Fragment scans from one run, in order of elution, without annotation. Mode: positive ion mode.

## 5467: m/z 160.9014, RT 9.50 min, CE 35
|peak_mz|Abund|
|-----|-----|
|160.9017|100|
|133.9692|30|
|113.1399|36|
|66.0507|29|
|66.0465|29|

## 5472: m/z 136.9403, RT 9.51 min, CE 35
|peak_mz|Abund|
|-----|-----|
|119.0360|32|
|95.0858|51|
|81.0702|100|
|57.9080|29|

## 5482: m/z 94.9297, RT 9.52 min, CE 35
|peak_mz|Abund|
|-----|-----|
|89.3462|95|
|65.3489|100|
|64.1931|79|
|62.2761|77|
|58.5457|80|

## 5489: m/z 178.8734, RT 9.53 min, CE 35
|peak_mz|Abund|
|-----|-----|
|178.8740|100|
|88.0219|76|
|71.1030|47|
|56.0345|45|

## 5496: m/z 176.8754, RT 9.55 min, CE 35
|peak_mz|Abund|
|-----|-----|
|176.8757|100|
|173.5366|29|
|146.2267|11|
|126.9966|12|
|110.7948|11|
|100.4882|11|
|73.4943|11|
|65.4304|12|
|61.9130|11|
|59.3193|11|

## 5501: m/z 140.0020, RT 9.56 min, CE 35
|peak_mz|Abund|
|-----|-----|
|130.7673|37|
|128.5892|33|
|103.6887|30|
|102.2222|30|
|94.3023|36|
|92.2823|31|
|81.5922|33|
|69.0337|100|
|57.5886|32|
|50.8965|30|

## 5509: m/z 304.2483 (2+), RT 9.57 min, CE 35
|peak_mz|Abund|
|-----|-----|
|199.1700|18|
|150.0050|8|
|149.9756|9|
|114.8936|11|
|112.8960|23|
|111.1174|100|
|98.0351|8|
|72.0562|9|
|69.0703|70|
|51.2405|8|

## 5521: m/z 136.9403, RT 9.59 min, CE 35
|peak_mz|Abund|
|-----|-----|
|104.1185|36|
|100.0293|39|
|96.0570|38|
|95.0860|72|
|94.0403|44|
|86.9886|41|
|81.0703|100|
|54.0642|38|
|52.9846|37|

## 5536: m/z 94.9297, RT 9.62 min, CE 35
|peak_mz|Abund|
|-----|-----|
|94.9300|100|
|83.0191|66|

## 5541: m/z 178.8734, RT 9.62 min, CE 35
|peak_mz|Abund|
|-----|-----|
|178.8740|89|
|174.5986|43|
|146.3045|47|
|111.3948|49|
|103.0878|64|
|88.0218|100|
|78.5085|47|
|53.3207|45|
|51.8007|42|
|50.8778|43|

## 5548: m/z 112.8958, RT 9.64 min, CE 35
|peak_mz|Abund|
|-----|-----|
|112.8961|100|
|97.0938|94|
|85.9906|82|
|69.9654|92|
|61.0919|84|

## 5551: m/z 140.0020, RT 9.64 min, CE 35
|peak_mz|Abund|
|-----|-----|
|125.2967|93|
|81.3400|65|
|69.0339|100|
|55.4849|82|
|54.5895|74|

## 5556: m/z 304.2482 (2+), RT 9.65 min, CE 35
|peak_mz|Abund|
|-----|-----|
|220.0327|8|
|206.5364|8|
|199.1701|29|
|173.5357|33|
|117.6414|8|
|115.1673|9|
|114.8937|11|
|112.8961|29|
|111.1173|100|
|69.0703|75|

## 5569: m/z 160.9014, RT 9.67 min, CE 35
|peak_mz|Abund|
|-----|-----|
|160.9021|100|
|119.1009|43|
|91.8113|50|
|91.4347|47|
|81.1290|60|
|79.8750|46|
|77.6031|42|
|53.3425|41|
|53.3403|48|
|53.1899|47|

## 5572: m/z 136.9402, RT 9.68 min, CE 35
|peak_mz|Abund|
|-----|-----|
|92.9973|36|
|81.0702|100|
|60.9129|31|

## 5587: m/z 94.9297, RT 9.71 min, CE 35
|peak_mz|Abund|
|-----|-----|
|94.9299|94|
|90.9230|94|
|86.8758|100|

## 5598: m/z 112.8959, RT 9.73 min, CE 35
|peak_mz|Abund|
|-----|-----|
|112.8961|100|
|97.7908|50|
|69.6783|33|
|68.4012|33|
|56.2436|41|
|53.0837|38|

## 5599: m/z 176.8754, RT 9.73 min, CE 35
|peak_mz|Abund|
|-----|-----|
|176.8760|100|
|96.9448|12|
|79.0432|11|
|58.0718|13|

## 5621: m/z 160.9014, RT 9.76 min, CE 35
|peak_mz|Abund|
|-----|-----|
|160.9019|100|
|135.8965|35|
|66.9974|37|
|59.9716|40|

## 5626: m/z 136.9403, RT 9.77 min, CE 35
|peak_mz|Abund|
|-----|-----|
|119.0355|80|
|95.0859|57|
|81.0703|100|
|69.0702|44|

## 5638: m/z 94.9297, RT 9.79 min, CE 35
|peak_mz|Abund|
|-----|-----|
|89.2855|77|
|73.3016|82|
|68.4030|73|
|52.6526|100|
|51.3999|72|

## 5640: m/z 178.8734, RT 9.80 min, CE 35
|peak_mz|Abund|
|-----|-----|
|178.8745|77|
|136.2389|64|
|114.8126|68|
|91.0546|64|
|88.0219|100|
|79.3015|58|
|71.4425|73|
|68.8507|57|
|61.7452|63|
|55.2431|64|

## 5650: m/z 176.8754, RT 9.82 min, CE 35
|peak_mz|Abund|
|-----|-----|
|176.8760|100|
|136.0275|13|
|111.0792|16|
|70.0814|12|

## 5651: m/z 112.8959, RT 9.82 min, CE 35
|peak_mz|Abund|
|-----|-----|
|112.8962|100|
|98.8688|55|
|66.8932|54|

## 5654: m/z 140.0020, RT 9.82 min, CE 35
|peak_mz|Abund|
|-----|-----|
|69.0340|100|
|54.0793|41|
|50.0490|47|

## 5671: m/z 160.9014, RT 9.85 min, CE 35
|peak_mz|Abund|
|-----|-----|
|160.9020|100|
|144.3108|20|
|120.7504|20|
|81.2880|20|
|73.1123|26|
|65.8311|21|
|63.9645|21|
|56.3974|19|
|53.8338|21|
|51.8323|22|

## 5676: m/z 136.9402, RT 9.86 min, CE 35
|peak_mz|Abund|
|-----|-----|
|119.1057|58|
|119.0356|95|
|95.0859|59|
|81.0703|100|
|64.9722|46|
|62.9298|52|

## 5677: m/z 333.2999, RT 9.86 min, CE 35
|peak_mz|Abund|
|-----|-----|
|323.7207|69|
|176.8758|100|
|130.0284|79|
|55.0508|61|

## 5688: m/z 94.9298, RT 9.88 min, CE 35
|peak_mz|Abund|
|-----|-----|
|84.7476|85|
|81.7316|91|
|77.8463|92|
|75.4209|85|
|70.1596|78|
|59.7279|90|
|58.3461|94|
|58.0157|100|
|51.2683|91|

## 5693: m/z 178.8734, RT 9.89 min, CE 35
|peak_mz|Abund|
|-----|-----|
|178.8742|93|
|133.8553|43|
|88.0220|100|

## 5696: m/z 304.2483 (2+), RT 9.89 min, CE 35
|peak_mz|Abund|
|-----|-----|
|199.1697|15|
|173.5462|25|
|150.0107|8|
|150.0032|12|
|149.9804|11|
|114.8938|14|
|112.8961|27|
|111.1174|100|
|104.7685|8|
|69.0703|69|

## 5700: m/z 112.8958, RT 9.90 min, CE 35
|peak_mz|Abund|
|-----|-----|
|112.8963|100|
|108.8492|39|
|68.9099|40|
|60.9999|44|

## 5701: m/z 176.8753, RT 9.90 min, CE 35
|peak_mz|Abund|
|-----|-----|
|176.8760|100|
|159.1527|13|
|158.0481|13|
|146.1922|14|
|119.0459|14|
|79.9227|13|
|68.0022|12|
|50.0085|11|

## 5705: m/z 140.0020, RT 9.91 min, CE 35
|peak_mz|Abund|
|-----|-----|
|103.6678|43|
|102.6398|46|
|69.0338|100|
|63.5072|50|
|58.5420|45|
|58.0854|44|
|51.4043|42|

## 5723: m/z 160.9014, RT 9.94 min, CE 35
|peak_mz|Abund|
|-----|-----|
|160.9018|100|
|143.7781|28|
|104.5669|31|
|87.3329|35|
|82.4762|27|
|71.2241|29|
|67.6744|25|
|65.6401|27|
|55.7017|28|

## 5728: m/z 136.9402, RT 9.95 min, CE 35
|peak_mz|Abund|
|-----|-----|
|119.0358|46|
|114.1133|41|
|109.0107|38|
|89.9468|29|
|81.0701|100|
|53.9740|33|

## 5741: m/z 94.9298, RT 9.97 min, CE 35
|peak_mz|Abund|
|-----|-----|
|72.3720|88|
|72.1018|92|
|68.8280|83|
|64.2477|82|
|56.4714|100|
|53.1891|76|
|51.9479|93|
|51.3993|91|

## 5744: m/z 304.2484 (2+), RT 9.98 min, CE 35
|peak_mz|Abund|
|-----|-----|
|362.1876|7|
|322.6137|8|
|305.9464|7|
|262.3724|7|
|199.1700|21|
|114.8933|12|
|112.8961|18|
|111.1174|100|
|94.9301|10|
|69.0703|54|

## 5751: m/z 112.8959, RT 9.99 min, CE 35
|peak_mz|Abund|
|-----|-----|
|112.8960|100|
|87.0331|41|
|54.9201|36|

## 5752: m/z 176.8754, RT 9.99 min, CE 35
|peak_mz|Abund|
|-----|-----|
|176.8761|100|
|173.5481|20|
|106.0122|15|
|84.3786|11|
|83.3759|12|
|83.3160|12|
|53.9602|12|

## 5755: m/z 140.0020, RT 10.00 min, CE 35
|peak_mz|Abund|
|-----|-----|
|118.1211|60|
|105.9357|63|
|98.9021|64|
|69.0338|100|

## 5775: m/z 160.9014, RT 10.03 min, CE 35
|peak_mz|Abund|
|-----|-----|
|160.9018|100|
|118.4872|43|
|102.0067|37|
|89.5374|33|
|71.8343|42|
|60.2827|38|
|55.4722|34|

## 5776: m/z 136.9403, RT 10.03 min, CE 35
|peak_mz|Abund|
|-----|-----|
|121.0108|30|
|114.9438|30|
|81.0701|100|
|78.0785|28|

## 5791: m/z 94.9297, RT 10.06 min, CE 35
|peak_mz|Abund|
|-----|-----|
|88.5888|85|
|84.4106|85|
|72.0578|92|
|55.4590|92|
|51.2068|100|

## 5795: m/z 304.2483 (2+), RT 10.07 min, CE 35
|peak_mz|Abund|
|-----|-----|
|545.0079|9|
|379.8870|9|
|199.1701|18|
|173.4442|8|
|114.8938|9|
|112.8960|23|
|111.1175|100|
|100.2800|8|
|80.7831|8|
|69.0703|68|

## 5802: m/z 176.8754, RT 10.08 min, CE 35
|peak_mz|Abund|
|-----|-----|
|176.8761|100|
|154.2605|13|
|136.5389|11|
|103.1710|13|
|100.7134|14|
|75.1736|11|
|62.1478|11|
|55.0506|12|

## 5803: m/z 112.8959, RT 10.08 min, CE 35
|peak_mz|Abund|
|-----|-----|
|112.8959|100|
|106.1057|68|
|103.0492|65|
|89.0957|59|
|59.0010|63|

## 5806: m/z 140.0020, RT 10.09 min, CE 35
|peak_mz|Abund|
|-----|-----|
|138.4742|36|
|101.2673|35|
|93.6052|28|
|93.4167|34|
|69.0338|100|
|63.9780|32|
|59.9812|32|
|59.2037|30|
|58.5390|40|
|57.1702|30|

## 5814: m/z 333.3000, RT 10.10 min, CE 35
|peak_mz|Abund|
|-----|-----|
|312.2257|45|
|288.4376|48|
|176.8757|64|
|173.5467|100|
|146.4784|46|
|113.5121|47|
|98.7477|46|
|74.4183|43|
|60.3526|44|
|51.7830|47|

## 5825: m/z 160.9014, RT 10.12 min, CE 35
|peak_mz|Abund|
|-----|-----|
|160.9018|100|
|156.2509|36|
|124.7629|34|
|91.7626|35|
|80.1490|37|
|67.2580|40|
|55.7975|35|
|53.4015|34|
|50.0682|32|

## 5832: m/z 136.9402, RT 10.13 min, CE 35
|peak_mz|Abund|
|-----|-----|
|95.0858|44|
|81.0700|100|
|67.0545|46|

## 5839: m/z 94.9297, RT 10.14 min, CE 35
|peak_mz|Abund|
|-----|-----|
|75.9465|100|
|59.2154|92|

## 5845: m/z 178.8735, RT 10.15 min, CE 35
|peak_mz|Abund|
|-----|-----|
|178.8734|100|
|133.9377|65|
|88.0220|90|
|75.9642|67|

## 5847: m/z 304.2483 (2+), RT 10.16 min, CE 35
|peak_mz|Abund|
|-----|-----|
|479.0067|9|
|225.6905|10|
|217.1046|9|
|199.1699|25|
|173.5465|21|
|163.1684|10|
|112.8960|29|
|111.1174|100|
|69.0704|79|
|54.7934|9|

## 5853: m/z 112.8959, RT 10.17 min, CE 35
|peak_mz|Abund|
|-----|-----|
|112.8962|100|
|108.9053|49|
|108.0069|50|
|54.0418|52|
|51.0419|54|

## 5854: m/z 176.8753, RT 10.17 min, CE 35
|peak_mz|Abund|
|-----|-----|
|176.8762|100|
|168.8655|13|
|100.1995|12|
|87.0103|11|
|86.1598|10|
|85.8000|11|
|69.1450|11|
|67.1613|11|
|62.7106|14|
|61.4750|11|

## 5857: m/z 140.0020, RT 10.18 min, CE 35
|peak_mz|Abund|
|-----|-----|
|107.8918|45|
|104.8703|48|
|73.0338|43|
|69.0338|100|

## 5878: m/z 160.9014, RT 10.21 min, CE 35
|peak_mz|Abund|
|-----|-----|
|160.9017|100|
|98.8682|50|
|87.7524|50|
|74.3058|52|
|72.0811|60|
|62.6251|50|
|54.7776|47|
|51.3525|48|

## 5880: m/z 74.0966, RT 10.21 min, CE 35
|peak_mz|Abund|
|-----|-----|
|74.0968|100|
|60.3221|14|

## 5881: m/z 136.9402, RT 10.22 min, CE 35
|peak_mz|Abund|
|-----|-----|
|131.8426|38|
|81.0702|100|
|69.8998|36|
|66.0280|33|

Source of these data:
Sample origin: Vibrio cholerae
Mass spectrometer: Thermo Fusion Orbitrap
Material: bacterial cells
Strain: N16961 background
Method: hilic pos
Run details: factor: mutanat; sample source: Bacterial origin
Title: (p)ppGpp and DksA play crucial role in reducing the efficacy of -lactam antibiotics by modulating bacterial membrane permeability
